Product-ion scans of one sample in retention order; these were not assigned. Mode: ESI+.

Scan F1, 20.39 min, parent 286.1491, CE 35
106.129 = 48,
107.013 = 87,
124.007 = 705,
126.877 = 20,
133.048 = 12,
147.019 = 83,
155.148 = 60,
158.199 = 12,
160.052 = 13,
169.168 = 84,
175.137 = 24,
183.157 = 13,
184.000 = 27,
187.192 = 16,
196.188 = 27,
197.127 = 83,
197.988 = 41,
201.129 = 71,
202.140 = 17,
215.173 = 22,
217.056 = 19,
217.853 = 15,
223.048 = 43,
224.234 = 23,
225.256 = 75,
226.031 = 12,
240.116 = 78,
242.198 = 20,
244.168 = 62,
244.928 = 17,
249.938 = 38,
250.944 = 238,
267.202 = 62,
268.250 = 1000,
269.081 = 603,
277.207 = 15

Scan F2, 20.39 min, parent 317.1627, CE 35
100.854 = 76,
130.166 = 93,
136.859 = 968,
137.972 = 677,
146.849 = 77,
148.973 = 127,
155.012 = 251,
171.170 = 76,
183.130 = 93,
185.965 = 76,
191.217 = 137,
192.020 = 88,
194.795 = 115,
201.155 = 114,
211.921 = 109,
215.073 = 99,
217.210 = 176,
227.930 = 110,
232.027 = 82,
241.143 = 83,
245.068 = 157,
246.891 = 77,
250.058 = 368,
250.940 = 401,
253.247 = 115,
257.166 = 154,
258.124 = 181,
261.109 = 88,
267.963 = 104,
270.947 = 901,
273.115 = 1000,
276.206 = 258,
282.339 = 281,
288.816 = 301,
304.869 = 258,
307.899 = 239

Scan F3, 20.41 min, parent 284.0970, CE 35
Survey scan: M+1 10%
104.971 = 133,
126.898 = 16,
148.982 = 13,
231.027 = 129,
248.828 = 1000,
265.900 = 149,
266.908 = 28

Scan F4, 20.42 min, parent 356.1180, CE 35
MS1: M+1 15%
149.919 = 25,
168.071 = 20,
169.959 = 19,
176.990 = 1000,
179.926 = 21,
194.217 = 37,
196.087 = 18,
227.033 = 13,
246.096 = 36,
249.103 = 14,
268.097 = 10,
281.248 = 29,
293.124 = 43,
296.347 = 13,
297.326 = 10,
303.168 = 15,
310.180 = 53,
314.377 = 173,
315.279 = 27,
321.053 = 21,
332.012 = 58,
332.968 = 29,
335.297 = 21,
337.659 = 104,
339.921 = 43,
346.765 = 15

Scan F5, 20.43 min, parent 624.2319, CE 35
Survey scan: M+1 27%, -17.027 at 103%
182.084 = 129,
255.263 = 64,
261.108 = 45,
283.055 = 17,
284.748 = 223,
288.946 = 17,
295.148 = 33,
325.245 = 30,
348.045 = 20,
362.175 = 95,
389.893 = 15,
401.988 = 33,
417.141 = 70,
438.350 = 38,
439.027 = 33,
453.942 = 14,
454.904 = 50,
456.534 = 20,
457.309 = 34,
460.848 = 18,
462.323 = 24,
474.226 = 106,
474.872 = 302,
489.755 = 20,
491.924 = 25,
495.129 = 39,
518.107 = 33,
524.148 = 15,
551.285 = 33,
552.586 = 17,
570.010 = 15,
577.805 = 18,
588.808 = 53,
596.308 = 21,
605.994 = 274,
606.822 = 1000

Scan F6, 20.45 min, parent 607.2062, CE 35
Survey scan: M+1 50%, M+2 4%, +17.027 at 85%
176.975 = 28,
249.066 = 82,
254.989 = 37,
264.246 = 49,
269.026 = 61,
271.723 = 46,
284.722 = 1000,
304.766 = 68,
309.275 = 23,
323.037 = 353,
325.198 = 216,
338.796 = 157,
340.814 = 114,
342.881 = 267,
344.995 = 63,
346.228 = 27,
377.304 = 41,
401.408 = 48,
405.228 = 48,
406.983 = 23,
418.786 = 45,
420.295 = 32,
443.149 = 57,
445.321 = 86,
454.906 = 25,
457.111 = 335,
473.864 = 265,
474.837 = 934,
542.799 = 50,
547.145 = 80,
553.289 = 34,
569.173 = 32,
570.738 = 93,
571.929 = 107,
588.951 = 153

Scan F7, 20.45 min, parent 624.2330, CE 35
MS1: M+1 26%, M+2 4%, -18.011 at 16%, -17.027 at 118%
182.000 = 229,
240.882 = 15,
281.995 = 70,
285.128 = 320,
295.324 = 40,
312.946 = 23,
323.067 = 74,
324.026 = 52,
324.789 = 20,
330.379 = 20,
358.299 = 37,
362.008 = 142,
363.255 = 53,
390.380 = 59,
406.721 = 46,
416.164 = 44,
416.803 = 62,
419.031 = 39,
438.018 = 32,
453.506 = 32,
457.217 = 25,
462.005 = 25,
474.432 = 217,
475.113 = 74,
486.433 = 39,
489.370 = 20,
503.973 = 23,
540.775 = 42,
562.039 = 39,
580.370 = 36,
588.069 = 86,
588.908 = 34,
606.089 = 632,
606.917 = 1000

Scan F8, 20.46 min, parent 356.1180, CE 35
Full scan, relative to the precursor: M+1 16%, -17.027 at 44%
117.850 = 50,
130.047 = 21,
145.914 = 22,
146.973 = 31,
151.972 = 17,
155.962 = 49,
162.857 = 28,
176.999 = 1000,
191.177 = 14,
191.929 = 14,
192.935 = 47,
194.245 = 26,
216.084 = 26,
227.018 = 228,
232.154 = 26,
234.145 = 21,
243.188 = 46,
246.145 = 20,
257.967 = 27,
264.047 = 38,
268.315 = 32,
281.244 = 88,
293.267 = 38,
296.930 = 14,
301.150 = 21,
302.121 = 29,
309.983 = 24,
311.119 = 48,
312.232 = 26,
313.789 = 109,
319.969 = 75,
324.267 = 23,
335.924 = 38,
337.220 = 117,
337.883 = 101,
347.322 = 229

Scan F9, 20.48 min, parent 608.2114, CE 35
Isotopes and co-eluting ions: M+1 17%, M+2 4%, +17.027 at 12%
249.306 = 249,
309.905 = 109,
364.021 = 146,
371.202 = 109,
387.249 = 66,
402.469 = 78,
419.902 = 140,
438.259 = 171,
446.307 = 54,
458.356 = 67,
460.931 = 60,
473.250 = 60,
473.865 = 109,
548.228 = 73,
564.081 = 164,
572.315 = 84,
590.246 = 1000

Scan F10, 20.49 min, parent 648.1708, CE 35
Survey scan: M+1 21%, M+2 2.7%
302.215 = 473,
306.081 = 94,
309.998 = 486,
349.863 = 142,
350.964 = 208,
362.800 = 84,
397.194 = 123,
434.279 = 104,
465.925 = 199,
483.080 = 122,
500.013 = 411,
501.048 = 246,
516.285 = 285,
519.361 = 342,
569.231 = 153,
593.186 = 284,
601.890 = 189,
629.657 = 1000,
630.382 = 328

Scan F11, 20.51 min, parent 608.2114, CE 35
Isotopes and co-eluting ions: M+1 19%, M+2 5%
310.010 = 284,
312.688 = 242,
322.856 = 427,
327.028 = 714,
344.259 = 285,
346.114 = 222,
358.222 = 242,
364.001 = 503,
387.378 = 364,
391.982 = 324,
399.782 = 406,
407.733 = 222,
410.774 = 345,
418.216 = 975,
428.771 = 714,
438.266 = 654,
472.426 = 345,
475.992 = 324,
485.348 = 181,
486.343 = 1000,
491.221 = 163,
505.019 = 304,
519.800 = 631,
547.542 = 385,
563.175 = 690,
590.422 = 605

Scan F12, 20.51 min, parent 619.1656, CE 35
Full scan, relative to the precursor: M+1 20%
181.000 = 59,
234.875 = 38,
310.091 = 1000,
312.160 = 10,
353.014 = 51,
439.286 = 12,
456.926 = 20,
485.073 = 112,
559.195 = 27,
574.021 = 20,
600.833 = 26

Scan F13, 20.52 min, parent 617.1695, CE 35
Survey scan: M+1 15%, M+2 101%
181.016 = 56,
215.004 = 38,
218.937 = 65,
235.065 = 29,
263.057 = 21,
264.181 = 31,
308.162 = 1000,
310.130 = 648,
349.122 = 63,
353.228 = 59,
355.322 = 29,
359.159 = 54,
363.867 = 55,
365.016 = 38,
379.219 = 25,
436.233 = 21,
439.264 = 27,
455.072 = 94,
479.375 = 38,
483.246 = 118,
488.277 = 44,
497.291 = 25,
498.161 = 38,
538.183 = 17,
545.736 = 61,
570.715 = 19,
582.017 = 42,
599.205 = 353

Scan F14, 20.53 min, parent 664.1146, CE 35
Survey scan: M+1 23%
232.093 = 52,
428.064 = 27,
524.137 = 891,
542.064 = 1000

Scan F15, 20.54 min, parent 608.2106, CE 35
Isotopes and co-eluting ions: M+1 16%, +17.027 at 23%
219.268 = 378,
270.179 = 138,
285.173 = 278,
293.043 = 151,
313.027 = 292,
323.812 = 334,
325.222 = 734,
325.967 = 178,
346.029 = 305,
356.012 = 288,
367.377 = 553,
369.910 = 151,
410.115 = 221,
521.435 = 319,
554.327 = 334,
589.193 = 137,
590.192 = 1000

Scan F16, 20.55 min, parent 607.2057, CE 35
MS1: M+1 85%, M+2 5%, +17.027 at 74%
213.033 = 453,
218.999 = 448,
284.956 = 1000,
322.803 = 256,
342.836 = 351,
382.902 = 484,
403.197 = 590,
404.301 = 159,
408.911 = 132,
412.180 = 255,
413.026 = 361,
414.832 = 174,
425.937 = 455,
435.769 = 255,
456.677 = 160,
472.851 = 161,
475.051 = 412,
509.110 = 227,
534.899 = 414,
540.055 = 642,
571.600 = 213,
590.130 = 579,
598.098 = 536

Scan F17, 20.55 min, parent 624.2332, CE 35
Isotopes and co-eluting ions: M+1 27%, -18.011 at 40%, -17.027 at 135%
182.071 = 787,
230.895 = 180,
254.920 = 111,
285.092 = 319,
308.234 = 186,
310.951 = 180,
358.143 = 87,
426.862 = 114,
431.063 = 114,
445.279 = 49,
454.703 = 222,
455.933 = 70,
474.700 = 131,
490.047 = 169,
506.335 = 38,
522.099 = 54,
565.029 = 136,
588.746 = 298,
606.440 = 1000,
607.206 = 319,
608.530 = 114

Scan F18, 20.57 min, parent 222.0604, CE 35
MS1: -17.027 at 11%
104.939 = 22,
106.001 = 63,
112.946 = 572,
123.077 = 103,
129.923 = 44,
137.066 = 12,
143.016 = 68,
152.100 = 217,
163.054 = 12,
168.938 = 571,
175.041 = 18,
176.130 = 51,
180.025 = 13,
180.964 = 26,
192.189 = 11,
194.198 = 20,
199.175 = 19,
204.042 = 679,
204.833 = 1000

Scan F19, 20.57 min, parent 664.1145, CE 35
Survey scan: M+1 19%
232.195 = 54,
410.146 = 16,
428.035 = 30,
524.071 = 849,
541.955 = 1000

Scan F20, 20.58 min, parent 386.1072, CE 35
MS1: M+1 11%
119.050 = 13,
123.076 = 10,
136.020 = 65,
147.155 = 17,
150.018 = 23,
165.006 = 131,
182.054 = 1000,
224.153 = 12,
326.405 = 21,
340.319 = 12

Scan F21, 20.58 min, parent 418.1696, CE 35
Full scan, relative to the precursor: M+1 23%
136.050 = 75,
147.127 = 15,
165.010 = 143,
182.018 = 1000,
256.079 = 11,
364.897 = 14,
400.137 = 48,
400.820 = 10

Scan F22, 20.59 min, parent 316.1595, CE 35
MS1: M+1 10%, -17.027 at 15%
101.073 = 50,
105.083 = 11,
108.087 = 15,
109.923 = 11,
137.000 = 364,
140.932 = 13,
153.996 = 1000,
182.149 = 57,
184.953 = 12,
200.142 = 12,
217.936 = 11,
221.267 = 12,
222.043 = 11,
252.103 = 11,
256.810 = 14,
267.315 = 32,
270.111 = 50,
271.012 = 25,
273.156 = 57,
274.923 = 104,
281.331 = 15,
285.870 = 12,
287.273 = 79,
292.910 = 57,
302.048 = 19,
304.046 = 16,
314.179 = 15

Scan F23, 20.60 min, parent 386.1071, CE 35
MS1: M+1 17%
118.991 = 10,
135.970 = 61,
147.035 = 22,
150.023 = 12,
164.967 = 161,
182.076 = 1000,
224.034 = 11,
326.341 = 11,
340.401 = 13,
368.045 = 11

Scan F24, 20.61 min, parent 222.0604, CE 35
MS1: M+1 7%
112.977 = 69,
152.019 = 19,
169.031 = 78,
186.787 = 1000,
203.962 = 105,
204.846 = 142

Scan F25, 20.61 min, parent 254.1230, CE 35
94.903 = 13,
109.004 = 31,
121.116 = 12,
122.021 = 11,
124.011 = 54,
145.180 = 13,
147.969 = 76,
152.975 = 459,
162.972 = 46,
178.938 = 23,
185.986 = 15,
192.016 = 12,
206.217 = 22,
208.060 = 309,
210.020 = 568,
212.166 = 33,
212.986 = 74,
217.192 = 12,
222.059 = 11,
223.181 = 12,
226.012 = 59,
230.951 = 15,
236.067 = 606,
236.924 = 1000,
240.229 = 20,
244.932 = 18

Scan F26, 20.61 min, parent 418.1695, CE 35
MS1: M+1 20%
119.042 = 12,
136.013 = 76,
147.014 = 27,
165.026 = 126,
182.089 = 1000,
286.214 = 24,
400.104 = 32,
401.049 = 26

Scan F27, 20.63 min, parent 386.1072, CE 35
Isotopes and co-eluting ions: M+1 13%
119.033 = 12,
136.003 = 63,
147.021 = 19,
164.975 = 155,
181.992 = 1000

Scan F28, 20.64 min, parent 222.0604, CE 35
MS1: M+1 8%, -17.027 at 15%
112.962 = 90,
152.042 = 11,
169.049 = 100,
186.810 = 1000,
203.968 = 105,
204.827 = 152

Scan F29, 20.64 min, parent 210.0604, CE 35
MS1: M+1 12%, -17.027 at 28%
175.075 = 52,
192.875 = 1000

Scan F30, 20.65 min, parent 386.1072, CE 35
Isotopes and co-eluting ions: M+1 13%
136.020 = 53,
136.947 = 48,
147.129 = 14,
148.001 = 17,
165.032 = 138,
166.067 = 134,
182.010 = 825,
183.116 = 1000,
314.315 = 13,
315.318 = 12,
326.373 = 54,
351.200 = 15,
368.347 = 16,
369.192 = 77

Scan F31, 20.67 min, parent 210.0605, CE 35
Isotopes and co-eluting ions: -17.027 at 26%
174.978 = 55,
192.817 = 1000

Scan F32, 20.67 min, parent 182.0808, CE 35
136.010 = 226,
164.935 = 1000

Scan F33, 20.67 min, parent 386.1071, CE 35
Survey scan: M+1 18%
118.976 = 35,
119.868 = 14,
123.107 = 18,
124.117 = 15,
135.012 = 11,
136.021 = 37,
137.061 = 58,
146.920 = 16,
147.962 = 41,
164.939 = 119,
166.024 = 127,
182.023 = 777,
182.996 = 1000,
206.091 = 15,
341.022 = 14,
369.037 = 49

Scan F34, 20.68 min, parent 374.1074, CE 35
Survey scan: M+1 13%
118.894 = 13,
162.919 = 19,
164.892 = 207,
182.024 = 1000,
192.090 = 55,
194.167 = 18,
204.001 = 29,
208.838 = 34,
212.135 = 373,
241.296 = 18,
258.175 = 27,
277.285 = 29,
294.286 = 30,
302.156 = 24,
307.772 = 32,
310.950 = 56,
328.026 = 102,
329.246 = 54,
330.299 = 22,
331.163 = 52,
346.267 = 27,
356.260 = 174,
356.876 = 47

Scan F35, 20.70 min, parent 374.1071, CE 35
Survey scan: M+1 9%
131.944 = 11,
135.947 = 38,
165.024 = 122,
170.174 = 46,
182.107 = 1000,
194.066 = 39,
203.900 = 44,
212.155 = 202,
220.012 = 11,
226.090 = 49,
245.201 = 28,
259.088 = 16,
268.091 = 15,
271.132 = 12,
275.838 = 44,
277.230 = 26,
285.804 = 13,
310.857 = 41,
312.098 = 34,
312.699 = 19,
321.111 = 34,
329.193 = 19,
329.931 = 18,
332.145 = 25,
337.917 = 22,
356.130 = 118,
357.081 = 32

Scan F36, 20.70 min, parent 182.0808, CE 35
135.986 = 237,
164.947 = 1000

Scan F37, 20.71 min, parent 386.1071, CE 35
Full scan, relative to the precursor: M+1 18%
119.970 = 15,
123.010 = 18,
135.886 = 32,
137.046 = 35,
146.886 = 17,
148.037 = 44,
164.973 = 137,
166.083 = 112,
181.993 = 725,
183.075 = 1000,
340.391 = 27,
369.273 = 22

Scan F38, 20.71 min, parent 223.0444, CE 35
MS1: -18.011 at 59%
113.001 = 19,
113.949 = 94,
135.989 = 16,
137.024 = 11,
143.988 = 11,
152.028 = 51,
152.960 = 43,
165.038 = 13,
169.110 = 11,
170.007 = 113,
177.073 = 65,
187.114 = 285,
187.951 = 1000,
195.031 = 19,
203.826 = 11,
205.010 = 240,
205.985 = 133,
207.019 = 869,
208.977 = 123,
213.802 = 12

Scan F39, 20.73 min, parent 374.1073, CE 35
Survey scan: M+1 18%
135.934 = 13,
146.079 = 16,
165.065 = 76,
167.186 = 37,
182.079 = 1000,
194.139 = 17,
210.968 = 16,
212.114 = 218,
213.915 = 17,
215.171 = 28,
245.136 = 33,
249.206 = 30,
258.122 = 60,
275.004 = 28,
298.233 = 35,
308.133 = 14,
314.717 = 13,
321.041 = 27,
328.041 = 26,
330.326 = 27,
331.294 = 11,
332.224 = 15,
338.705 = 12,
339.341 = 18,
340.224 = 45,
344.122 = 20,
355.667 = 60,
356.299 = 39,
357.110 = 75,
360.249 = 41,
364.825 = 15

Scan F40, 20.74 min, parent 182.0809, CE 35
136.041 = 230,
164.929 = 1000

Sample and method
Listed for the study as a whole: Petroselinum crispum, blank sample
Mass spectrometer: LTQ-FT (Thermo Fisher Scientific)
Sample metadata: treatment: greenhouse grown, 34S labeled; tissue: shoot; cultivar: Paramount; organism: Petroselinum crispum
Data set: LC-MS analysis of parsley
